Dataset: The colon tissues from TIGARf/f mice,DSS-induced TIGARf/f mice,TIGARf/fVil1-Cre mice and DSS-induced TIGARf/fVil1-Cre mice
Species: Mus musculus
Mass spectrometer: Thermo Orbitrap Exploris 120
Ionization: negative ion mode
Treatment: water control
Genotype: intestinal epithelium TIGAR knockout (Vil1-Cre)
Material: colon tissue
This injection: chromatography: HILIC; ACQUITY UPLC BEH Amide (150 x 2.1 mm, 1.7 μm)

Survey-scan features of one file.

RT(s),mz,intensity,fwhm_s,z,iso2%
271,216.880,1.8e6,1,-,-
271,245.895,1.3e6,1,-,-
271,221.842,1.3e6,2,-,-
271,170.833,2.7e7,19,1,70
271,168.836,1.8e7,15,-,-
271,134.895,9.1e6,2,-,-
271,174.829,7.2e6,22,-,-
271,195.811,4.4e6,2,1,-
271,189.861,2.6e6,2,-,-
271,191.858,2.2e6,1,-,-
271,176.826,2.0e6,19,-,-
271,153.869,1.6e6,3,-,-
271,236.980,1.3e6,3,-,-
272,152.002,3.5e7,3,1,5
272,209.949,3.0e7,1,1,15
272,92.928,1.3e6,1,-,-
272,182.930,1.1e7,2,1,44
272,163.840,1.0e7,5,-,-
272,164.839,9.2e6,5,-,-
272,162.842,8.4e6,3,-,-
272,139.985,1.6e6,2,-,-
272,155.911,3.7e6,3,-,-
272,92.928,2.5e6,4,-,-
272,94.925,1.6e6,3,-,-
273,146.867,1.5e6,4,-,-
273,144.870,1.4e6,4,-,-
274,198.954,1.5e6,3,-,-
274,162.839,2.3e6,5,-,-
274,112.922,1.1e6,2,-,-
275,112.923,1.5e6,3,-,-
275,132.868,1.4e6,14,-,-
276,267.073,6.3e7,1,1,1
276,165.837,9.9e6,5,-,-
276,166.836,4.8e6,5,-,-
276,303.050,3.4e6,1,1,33
276,157.908,3.2e6,2,-,-
276,167.834,3.2e6,5,-,-
276,160.842,3.1e6,5,-,-
276,156.912,1.7e6,3,1,49
276,170.833,2.3e7,6,1,70
276,182.930,1.5e7,1,1,47
276,168.836,1.4e7,7,-,-
276,134.895,8.6e6,1,-,-
276,174.829,6.4e6,6,-,-
276,136.892,2.9e6,2,-,-
276,176.826,1.8e6,6,-,-
276,191.858,1.3e6,1,-,-
276,209.949,4.2e7,1,1,14
276,197.808,6.5e6,1,-,-
276,199.805,3.7e6,1,-,-
276,189.861,1.5e6,1,-,-
276,153.869,1.5e6,2,-,-
276,169.834,1.3e6,6,-,-
276,202.079,1.2e6,2,1,-
276,255.822,2.9e6,2,-,-
276,257.819,2.8e6,2,-,-
276,219.845,1.8e6,2,-,-
276,221.842,1.3e6,2,-,-
277,261.892,1.2e6,3,-,-
277,243.899,2.1e6,2,-,-
278,195.855,1.6e6,5,-,-
278,197.852,2.0e6,5,-,-
279,199.850,1.2e6,5,-,-
286,172.831,1.1e7,10,-,-
286,197.852,1.6e6,12,1,58
286,168.836,9.3e6,10,-,-
286,174.829,4.0e6,10,-,-
287,170.833,1.4e7,10,-,-
287,195.855,1.2e6,12,-,-
298,103.040,5.1e6,3,1,1
299,146.966,3.5e6,41,-,-
300,89.024,7.8e6,1,-,-
301,90.028,1.3e6,1,-,-
301,171.947,1.1e6,5,-,-
302,187.042,3.8e7,3,1,1
302,174.002,1.9e6,5,-,-
302,247.014,1.5e6,4,-,-
302,89.024,1.2e8,3,1,1
302,186.046,9.4e6,3,1,27
302,201.038,7.9e6,3,1,1
302,171.028,1.7e6,5,1,-
302,221.012,1.5e6,3,1,5
303,243.968,3.0e6,4,-,-
303,173.963,1.4e6,4,-,-
303,202.079,1.1e6,7,-,-
304,352.124,4.6e6,3,1,3
304,325.089,2.6e7,6,1,3
304,262.093,1.0e7,6,1,-
304,244.083,6.1e6,6,1,2
304,85.004,2.2e6,1,-,-
304,154.051,1.5e6,6,-,-
304,376.086,1.2e6,7,-,-
305,298.070,1.1e7,5,1,31
305,98.025,4.5e6,1,1,-
305,112.986,1.3e6,1,-,-
307,98.025,1.7e7,3,1,-
307,361.125,4.9e6,3,1,3
307,183.002,1.3e6,5,1,-
316,141.017,8.1e6,19,-,-
316,112.986,1.3e6,8,-,-
317,217.003,8.7e6,56,-,-
317,201.026,1.2e6,28,1,16
318,409.311,1.2e6,21,1,6
318,87.009,1.2e6,4,1,-
323,218.103,2.0e6,2,1,-
324,141.017,7.8e6,9,-,-
325,85.004,2.4e6,30,-,-
326,134.047,1.8e6,7,1,-
327,101.024,5.2e6,6,1,1
333,341.083,2.9e6,2,1,3
333,314.065,1.2e6,2,1,30
334,278.088,5.9e6,1,1,2
334,260.078,3.6e6,1,1,2
334,140.035,2.1e6,1,1,-
334,235.974,1.6e6,2,1,-
336,156.991,1.1e8,3,1,7
336,352.944,4.5e7,3,1,21
336,450.921,2.9e7,3,1,30
336,254.968,1.9e7,3,1,15
336,548.899,1.5e7,2,1,35
336,646.876,1.4e7,2,1,47
336,744.853,7.5e6,2,1,53
336,842.829,3.9e6,2,1,63
336,434.948,3.1e6,5,1,-
336,940.806,1.6e6,2,1,78
336,142.975,1.3e6,3,-,-
336,650.873,1.2e6,2,1,15
337,532.925,2.0e6,5,1,29
337,630.902,1.8e6,4,1,38
337,728.879,1.2e6,4,1,-
337,202.079,1.5e6,3,1,-
338,336.971,4.1e6,5,-,-
338,181.072,3.4e6,2,1,1
338,238.994,2.6e6,6,1,-
339,320.997,1.2e6,3,1,7
339,141.017,1.4e7,9,1,1
340,235.974,1.8e6,4,1,1
341,119.017,1.1e6,5,1,-
341,87.009,1.6e6,3,1,-
341,409.311,1.3e6,7,1,-
341,89.024,2.0e6,7,1,-
341,221.031,1.7e6,4,1,11
341,116.072,1.9e6,3,1,-
341,102.020,1.4e6,2,1,-
343,134.047,4.2e6,6,1,-
343,85.004,1.3e6,10,-,-
344,182.032,1.4e6,2,1,-
345,146.966,2.0e6,3,-,-
345,208.985,4.7e6,1,-,-
346,286.978,2.2e6,3,1,15
346,124.007,2.5e8,3,1,4
346,79.957,6.0e6,3,-,-
346,125.011,5.6e6,3,-,-
346,374.036,3.0e6,2,1,12
346,125.007,1.8e6,3,-,-
347,249.022,1.2e7,2,1,10
347,499.051,6.2e6,1,1,16
347,119.976,3.6e6,2,1,5
347,749.080,2.4e6,2,1,30
347,624.066,2.4e6,1,1,23
347,874.095,1.8e6,1,1,35
347,202.079,1.5e6,3,1,-
347,521.033,1.2e6,3,1,20
348,119.976,3.6e6,1,-,-
348,271.004,7.4e6,4,-,-
348,208.985,5.6e6,1,1,4
348,126.003,1.9e6,1,-,-
349,182.032,1.4e6,2,1,-
350,128.035,4.4e6,2,1,1
350,213.013,1.5e6,2,1,-
351,134.047,2.9e6,11,-,-
354,237.091,9.3e6,2,1,4
355,85.004,1.5e6,14,-,-
360,146.966,4.5e6,13,-,-
363,79.449,1.6e6,1,-,-
363,649.009,1.5e6,5,1,-
363,738.999,1.1e6,5,-,-
363,731.012,1.1e6,5,1,-
363,141.017,2.5e8,4,1,1
363,305.023,1.1e8,3,1,2
363,387.026,1.0e8,3,1,2
363,469.029,7.3e7,3,1,3
363,551.032,6.9e7,3,1,4
363,223.020,5.8e7,3,1,2
363,633.035,4.8e7,3,1,5
363,715.038,3.5e7,3,1,7
363,797.041,1.4e7,3,1,8
363,1043.051,2.8e6,2,1,-
363,70.338,2.3e6,3,-,-
363,373.010,1.9e6,3,-,-
364,879.044,7.7e6,3,1,8
364,961.047,5.7e6,3,1,8
364,537.017,1.5e6,4,1,-
364,455.013,1.5e6,3,1,-
364,127.001,2.7e6,4,-,-
364,291.007,1.9e6,4,-,-
364,567.006,1.6e6,5,1,-
364,1002.050,1.3e6,2,1,-
364,821.002,1.2e6,4,1,-
364,124.002,1.2e6,4,-,-
